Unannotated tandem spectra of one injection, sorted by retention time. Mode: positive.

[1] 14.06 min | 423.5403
195.0747	88
252.0847	28
268.0789	41
269.1551	37
284.9970	27
321.0771	31
346.7736	27
363.1479	25
367.1468	34
372.7721	43
377.2413	73
382.3107	27
387.4674	31
389.2740	28
391.2630	27
405.3613	100
406.2660	80
407.6791	28

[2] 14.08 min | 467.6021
170.9209	49
283.0516	45
299.1703	55
327.6530	76
337.0760	86
338.1498	66
339.1282	100
341.0457	53
368.2152	47
391.2910	49
405.3081	53
420.2357	45
423.2654	54
425.3731	45
426.1567	53
427.1178	55
439.3245	47
449.4193	70

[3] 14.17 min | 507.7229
157.0842	3
195.0599	100
196.0897	6
224.9906	2
251.0931	72
252.1207	6
253.1228	3
270.2535	4
298.3326	2
313.2518	17
314.2920	6
335.2069	9
336.2092	2
431.1331	2
434.2331	2
461.1744	3
462.3271	3
489.2134	4

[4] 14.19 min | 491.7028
209.1214	11
233.9596	16
293.0530	21
310.2359	11
377.3022	65
379.2182	100
380.2959	33
394.9906	16
411.3656	18
419.3031	19
430.3381	10
445.3017	19
445.9905	16
461.1195	13
461.3752	29
473.2062	21
473.4099	11
475.3949	18

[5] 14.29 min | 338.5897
121.1425	5
123.1222	5
125.1108	7
135.1254	10
149.1333	11
163.1606	12
177.1954	10
191.1559	7
209.2099	6
226.2380	6
247.2336	4
254.2056	8
268.2761	5
282.2655	6
303.2993	100
304.2896	21
321.2759	80
322.2736	25

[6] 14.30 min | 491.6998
239.1012	44
306.7404	24
348.2719	21
377.2256	77
378.1218	31
379.2732	100
380.3767	48
397.7413	23
402.3032	22
403.2202	29
429.1624	35
433.2684	88
434.2150	43
445.2477	30
447.2793	45
462.4109	21
473.2140	32
474.3540	22

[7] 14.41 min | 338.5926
123.1404	11
125.1158	8
128.1364	5
135.1507	14
142.0500	7
149.1137	9
163.1653	10
177.1308	8
198.1958	5
205.1671	6
212.1615	7
240.2642	6
247.2475	7
282.2868	6
303.2969	100
304.2515	16
321.2775	91
322.3273	18

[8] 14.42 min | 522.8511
248.2800	4
255.0664	7
268.3292	6
270.3344	78
271.3271	13
283.1658	4
296.2510	5
298.3141	100
314.0847	4
327.1790	4
334.1321	4
338.1971	4
339.3135	9
396.7406	4
458.0730	4
478.2383	5
503.3428	7
505.2817	8

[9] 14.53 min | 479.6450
197.0895	100
198.0845	10
198.9945	4
224.2150	5
239.1158	6
259.1776	4
260.1779	4
334.0847	5
343.1781	8
350.9906	4
436.2405	4
439.2408	8
457.1791	17
457.8857	8
460.2105	6
460.6817	5
462.4399	7
465.1790	6

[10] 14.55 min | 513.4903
255.2657	45
256.1808	47
257.2057	23
283.2858	57
327.1625	65
328.0673	26
371.1819	22
422.4795	43
427.2772	58
435.2878	24
455.3312	27
457.3029	21
477.2448	43
479.3512	93
494.3918	31
495.3259	60
496.3655	60
511.3411	100

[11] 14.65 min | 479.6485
197.0849	100
198.0876	11
239.1492	6
241.0530	9
265.1959	13
312.1156	8
325.7718	6
408.3659	6
429.7409	9
433.2813	9
435.3593	6
448.8348	7
449.3131	6
457.7314	7
458.1984	14
458.6534	7
459.4178	11
461.4251	6

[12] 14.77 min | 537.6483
155.0192	1
197.0752	15
198.1162	3
199.0231	2
213.0654	13
255.1194	100
256.1203	14
257.1968	1
409.3003	2
447.9283	2
479.4620	2
486.9594	2
491.3064	20
491.4722	4
492.3898	5
511.0225	2
520.3132	2
520.6010	2

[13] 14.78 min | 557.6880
217.0533	55
313.2418	47
314.2723	100
337.6783	64
352.9003	58
376.1781	45
389.1156	60
404.1175	85
430.3510	48
431.1333	74
431.3981	66
439.3414	59
472.3666	67
513.4594	89
523.3031	47
539.4469	100
540.5866	42
548.0583	65

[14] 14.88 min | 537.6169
197.1082	12
213.0429	7
253.1734	2
254.1902	2
255.1395	100
256.1298	11
257.1531	3
282.1470	1
291.0533	2
329.3037	2
469.2410	1
479.2596	3
491.1500	2
491.3599	5
492.3874	4
506.3089	2
519.4088	4
521.2795	3

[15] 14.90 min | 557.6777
315.0703	34
371.2050	100
372.1516	29
426.3797	26
431.1819	25
435.2628	29
443.3893	29
477.3081	35
510.1472	32
520.3765	31
521.3339	44
522.3796	33
523.3694	26
538.3801	69
539.2782	28
539.4868	30
540.3155	39
541.2632	29

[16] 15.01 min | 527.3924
197.1182	16
213.0423	5
255.1505	100
256.1920	14
270.2712	10
283.2655	8
327.1448	35
433.3746	9
469.3025	8
470.2136	5
491.3462	30
492.3757	13
507.4192	6
509.2510	10
510.3610	10
522.5577	7
525.3376	31
525.4740	5

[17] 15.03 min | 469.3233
300.2616	41
326.1403	48
327.1741	31
328.1862	54
329.1906	50
335.1342	100
337.1084	66
339.1333	83
342.1606	35
355.0353	37
406.2307	35
419.2283	44
425.2057	31
432.2095	54
433.2753	56
434.2664	59
435.2225	44
451.3069	33

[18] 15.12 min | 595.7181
213.0900	3
255.1219	31
256.0895	5
257.0435	1
271.1285	17
272.1373	1
313.1738	100
314.1620	12
315.0458	2

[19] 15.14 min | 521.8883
197.0219	3
239.0811	43
240.0656	5
282.1469	6
295.1371	8
298.3015	3
389.1156	3
391.9281	3
393.2716	3
403.2532	3
461.3323	100
462.3279	25
463.2661	5
464.2051	3
481.3629	14
502.4742	3
504.4511	4
505.4947	3

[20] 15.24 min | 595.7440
213.0275	4
255.1207	37
256.1259	7
271.1407	21
272.0401	1
273.0886	1
311.2797	4
313.1197	100
314.1469	17
315.1699	1
340.3266	1
437.2806	2
479.3309	2
507.2406	1
536.4983	1
585.8663	1
586.8126	2

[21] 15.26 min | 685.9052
259.0220	54
269.3342	52
371.3344	47
428.3545	77
429.4851	40
515.1565	100
515.3788	41
516.3030	44
543.3030	44
619.4912	41
637.2403	37
639.3030	83
649.1824	45
654.4288	76
665.1168	40
665.3536	64
666.5517	40
683.3707	90

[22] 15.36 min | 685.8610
357.3032	9
389.3341	10
405.0461	11
409.1787	17
429.4283	17
454.2410	10
515.2959	100
515.5803	11
583.3033	12
584.3657	10
587.3346	21
611.2410	12
628.4908	18
629.3965	8
667.1779	9
680.5737	29
681.3660	14
683.5592	10

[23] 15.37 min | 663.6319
405.2762	3
406.2452	1
489.3987	11
490.3684	6
495.2585	38
496.2632	21
497.2533	3
551.3106	97
552.2712	39
553.3428	4
607.3247	100
607.8289	2
608.3214	28
609.3546	1

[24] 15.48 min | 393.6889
173.0555	4
199.0845	9
211.1133	12
225.1423	7
227.1149	5
249.1645	4
251.1636	6
253.1331	5
265.1292	4
267.1661	21
268.1328	100
269.1356	37
270.1138	4
283.1975	4
309.2162	6
323.1419	5
335.2849	19
375.2463	9

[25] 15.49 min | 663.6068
335.9593	1
406.1512	1
489.3037	3
490.3096	1
495.2350	38
496.2633	17
497.2106	6
549.3419	5
551.2825	96
551.7354	1
552.2539	40
553.2461	4
607.3239	100
607.9231	3
608.3072	28
609.3607	3
626.2098	1
646.1821	1

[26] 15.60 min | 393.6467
149.0273	5
199.1053	8
211.1077	5
213.1272	4
225.1216	4
227.1038	4
245.1474	4
251.1761	6
253.1030	4
265.2346	4
267.1367	25
268.1630	100
269.1237	30
270.1705	5
309.1870	6
323.2117	4
335.2137	12
375.2037	8

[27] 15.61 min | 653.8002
254.9857	2
271.1020	7
272.1779	2
313.1905	41
314.1801	4
315.2678	3
316.2112	1
317.1669	2
329.1699	22
330.0849	3
330.2763	2
371.2029	100
372.1892	24
373.2027	4
537.5313	1
577.4905	1
615.4285	1
616.4592	1

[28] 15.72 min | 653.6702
271.1041	13
313.1903	28
314.1516	3
317.1851	3
329.1489	20
330.1624	4
331.1856	3
337.2141	2
371.2087	100
372.1939	9
373.1690	3
485.1746	3
511.1913	2
527.2974	2
617.4249	2
618.3179	3
636.7975	2
651.4784	3

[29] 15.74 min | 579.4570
209.0770	7
277.1389	10
297.1211	36
461.3437	8
467.3990	8
516.4081	8
519.3840	100
520.3938	31
521.4060	10
529.4594	7
533.2687	11
534.2294	8
547.3397	56
548.1973	14
548.4287	14
561.4526	11
562.4241	9
577.3336	21

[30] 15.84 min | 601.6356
247.1467	2
300.9908	2
349.1592	100
350.0989	10
350.2756	2
362.2429	2
415.1091	3
459.2483	10
459.4268	4
471.3967	2
472.2712	3
510.1781	2
528.5400	2
542.3445	2
545.4489	8
546.4551	2
583.2820	2
599.4257	36

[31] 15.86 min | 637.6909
237.1730	4
295.1601	16
296.2650	4
297.1517	17
313.1431	8
355.1737	56
356.1297	6
356.3315	3
519.3655	21
520.3973	11
535.2674	3
536.3696	2
577.4154	100
578.3807	41
579.3975	13
595.3298	3
602.4464	2
618.9684	2

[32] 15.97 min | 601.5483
318.1479	4
319.1987	12
337.2965	5
349.1746	78
350.2162	8
415.2463	12
421.2260	4
451.3647	4
459.3047	8
475.2591	5
537.3089	4
545.3707	7
554.8045	5
555.3674	5
557.2885	8
563.3207	7
583.5168	7
599.4121	100

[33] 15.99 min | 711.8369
213.0918	1
313.2040	3
319.0535	2
329.1799	11
330.1597	2
371.2291	35
372.2179	5
387.2151	24
388.1905	5
389.1870	1
427.2158	1
429.2592	100
430.2599	23
431.2367	3
579.4623	2
647.3685	1
664.4004	3
665.3843	2

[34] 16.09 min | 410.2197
134.1372	24
135.1206	3
148.1741	3
162.0858	35
163.1192	5
190.0282	66
191.0512	6
283.1361	100
284.1586	15
288.2620	3
289.0668	20
322.2329	7
323.2175	5
336.2265	8
337.2430	9
363.3652	3
376.3364	4
391.1735	4

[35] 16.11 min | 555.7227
237.1285	2
270.2600	1
273.0817	4
309.2894	1
323.2205	1
371.2837	1
372.3835	1
419.4249	1
461.4072	19
462.2909	5
463.1560	1
464.5531	1
477.2942	1
519.3627	100
519.9589	1
520.3936	32
521.3326	5
521.6540	2

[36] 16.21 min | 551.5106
253.0701	22
295.1700	49
296.1602	8
298.3582	32
323.3211	26
324.3846	8
337.2531	10
425.1743	12
463.3716	37
465.1847	12
475.9922	9
507.3239	10
509.3637	100
510.1681	9
510.4081	28
533.1143	7
534.4810	14
542.2093	7

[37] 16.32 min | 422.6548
134.0984	37
148.1372	12
170.0693	4
194.0932	6
195.0910	10
196.1083	8
238.1307	8
252.1302	6
260.1832	21
261.2117	4
274.1779	9
296.2062	20
297.1780	5
322.2241	14
336.2263	100
337.2454	45
350.2938	14
351.3604	7

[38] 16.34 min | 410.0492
134.1492	11
162.0997	31
163.1104	8
190.0501	53
191.0554	4
283.1528	100
284.1814	17
287.0558	3
288.0893	2
289.0523	19
322.2238	15
323.2170	4
336.2208	6
337.2055	6
350.2150	2
351.2682	2
363.3150	2
391.2365	4

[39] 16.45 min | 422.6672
134.1112	65
135.0631	6
148.1277	15
162.1630	7
194.0724	5
195.0016	5
210.0558	6
252.1989	7
274.2200	9
294.2330	5
296.1993	21
322.2198	12
323.2366	7
336.2440	100
337.2728	57
338.2072	10
350.3022	15
351.2891	10

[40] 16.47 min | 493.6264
239.1598	3
261.1928	4
265.3013	5
269.0863	11
279.2004	10
347.3658	3
381.2491	100
382.2446	23
383.1534	3
394.4068	3
414.1722	3
447.3011	6
448.2894	6
471.1166	2
473.2243	3
474.3585	3
475.4122	12
476.4119	7

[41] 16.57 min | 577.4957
263.1998	4
295.1313	10
321.2697	4
325.3752	5
326.1496	4
354.9590	4
393.1155	14
394.2016	7
429.2936	5
462.2692	6
509.1820	4
531.4554	5
535.3923	14
536.3914	5
554.3678	5
558.2573	4
559.1618	4
575.3122	100

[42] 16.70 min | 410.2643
119.0456	1
134.0851	7
156.0631	1
162.0946	34
163.0887	6
190.0536	72
191.0526	7
195.1525	4
282.2409	1
283.1548	100
284.1624	23
287.1663	3
288.1826	4
289.0134	23
363.2247	3
363.3965	1
379.2250	4
391.1962	2

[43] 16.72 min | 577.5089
242.8968	12
297.3110	16
321.0916	14
373.1491	16
377.3524	21
393.2964	12
405.2421	20
449.1750	19
475.3697	16
512.9918	23
532.3688	12
534.1728	14
557.3265	13
558.4734	39
561.3434	23
569.8030	12
575.3737	100
575.9342	19

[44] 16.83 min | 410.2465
134.1328	10
144.0586	1
162.0811	36
163.0610	1
190.0544	69
191.1223	7
195.2009	2
271.1813	2
283.1484	100
284.1797	23
287.1503	4
288.1929	2
289.0654	21
290.0187	2
363.2606	4
364.2248	1
379.2366	2
391.0575	3

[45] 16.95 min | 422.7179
120.1032	2
134.1684	6
148.0673	9
149.0486	1
162.2056	3
176.1626	1
296.2134	2
322.2875	9
323.3037	3
336.2401	100
337.2778	23
338.3072	4
350.2639	12
351.2827	6
364.1825	2
366.3350	2

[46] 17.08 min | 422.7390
134.1030	5
147.0583	2
148.1374	15
162.1105	3
195.1037	5
296.2383	5
322.2532	13
323.2781	4
336.2465	100
337.2407	38
338.2882	2
350.2741	14
351.4073	4
352.3084	2
364.2970	3
365.2899	3
377.2245	6
378.2479	2

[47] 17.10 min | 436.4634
134.1136	38
135.1033	11
148.1281	13
195.0833	10
296.2201	9
310.2499	19
312.1968	5
336.2626	53
337.2155	27
338.3378	12
350.2725	100
351.3073	28
364.2917	14
391.1968	10
392.3527	6
406.4556	5
418.3729	14
419.4287	8

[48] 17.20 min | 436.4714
134.1245	33
135.1477	4
148.1108	14
176.1915	4
195.0643	4
296.3051	6
310.2146	5
322.2896	4
336.2565	46
337.1474	13
337.3590	9
350.2569	100
351.2575	35
352.3266	5
364.2681	13
365.2761	4
378.2747	4
391.3229	11

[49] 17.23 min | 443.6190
197.0702	19
257.1469	13
261.0991	100
287.1146	14
306.8151	13
311.2188	13
328.1691	12
329.1965	12
357.0928	24
359.1436	13
367.1782	12
397.2711	23
399.2114	26
413.7984	21
422.4214	14
425.2273	42
427.1711	26
428.3936	14

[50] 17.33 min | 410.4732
134.0873	6
135.0800	1
144.0745	1
162.0836	33
163.0355	2
190.0399	60
191.0675	5
226.0218	1
271.2369	1
283.1487	100
284.1188	16
288.2218	3
289.1249	16
290.1557	2
364.3017	1
365.4060	1
366.1781	1
381.3893	2

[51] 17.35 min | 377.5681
183.1242	12
185.1158	9
199.1561	8
209.1506	6
211.1169	7
213.1524	9
227.1651	12
237.1457	10
251.1734	41
252.1659	10
253.1791	20
269.1707	11
279.2067	6
283.1870	14
293.1732	100
294.2338	23
297.2454	13
307.1643	14

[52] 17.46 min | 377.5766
183.1348	16
185.0865	12
195.0797	7
209.1965	7
213.1326	7
223.1362	10
227.1512	9
237.1349	10
251.1753	40
252.1219	7
253.1967	23
269.1494	13
279.2285	9
283.1840	13
293.1856	100
294.1753	32
297.2017	15
307.1696	23

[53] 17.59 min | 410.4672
134.1302	7
135.1800	2
162.0900	32
163.1066	5
190.0376	63
191.0266	8
233.9907	2
283.1407	100
284.1412	21
288.3469	3
289.0750	22
323.7806	1
335.1095	1
379.3103	2
381.2823	2
388.7004	2
391.0691	2
392.1607	2

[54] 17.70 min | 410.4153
134.0982	7
162.1067	29
163.1372	3
190.0454	70
191.0598	4
283.1729	100
284.1190	14
287.1982	2
288.8623	16
289.1182	13
334.9117	2
336.2408	2
378.3123	2
379.1786	3
381.1053	2
387.7706	2
390.7227	2
391.2758	3

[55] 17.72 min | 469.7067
300.1903	49
328.1988	27
329.1804	27
335.1194	26
337.1804	31
339.1459	100
341.1464	42
369.2244	20
386.1866	24
399.3082	20
406.2807	35
413.2261	53
413.7811	31
421.8242	22
428.7024	27
434.2520	30
434.8359	29
435.3223	36

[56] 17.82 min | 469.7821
300.2352	43
300.7595	21
328.1895	35
335.0828	31
337.1555	42
338.1031	21
339.1440	100
341.1810	46
386.7242	27
399.7350	21
406.7846	32
407.2086	23
413.2049	20
427.3183	32
428.2377	22
434.7953	21
435.2344	21
442.2405	21

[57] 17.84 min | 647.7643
235.0064	10
273.0863	5
291.0949	11
292.0181	2
311.1022	2
329.1983	13
347.1745	20
348.1719	4
385.2076	32
386.2725	7
403.1997	4
423.1893	6
441.2782	100
442.2495	23
535.2763	6
591.3358	37
592.3357	16
593.2736	3

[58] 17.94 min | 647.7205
235.0179	15
291.0858	15
292.1286	5
329.1811	22
330.1560	4
347.1292	17
348.1990	3
367.0920	3
385.2053	39
386.1942	8
403.2441	4
423.1894	5
441.2687	100
442.2521	24
535.2879	8
591.3653	42
592.3704	14
601.4397	3

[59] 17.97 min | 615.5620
199.1588	6
283.1979	6
317.2672	8
337.2419	15
415.3128	7
489.2813	7
491.3878	9
505.3668	12
517.3551	10
523.4745	36
541.3801	12
557.3297	6
559.4301	6
579.3973	8
596.4830	11
597.4478	100
598.3888	34
603.1075	7

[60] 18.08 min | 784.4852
504.3807	42
586.1471	44
722.5220	63
736.4843	77
737.4838	61
738.4062	77
742.4782	55
756.2679	46
756.5431	41
759.5825	49
762.8228	42
763.9480	54
764.3629	57
764.6322	40
765.5424	51
767.1602	84
781.5977	100
782.5551	45

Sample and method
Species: Fungi
Mass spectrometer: amaZon X
Preparation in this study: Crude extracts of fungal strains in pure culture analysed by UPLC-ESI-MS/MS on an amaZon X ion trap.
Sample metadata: setting: root endosphere isolate; method: UPLC-ESI-MS/MS, amaZon X; material: crude extract of pure fungal culture
Study: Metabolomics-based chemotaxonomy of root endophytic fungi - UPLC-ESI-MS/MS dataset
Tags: Endophytes, Fungi
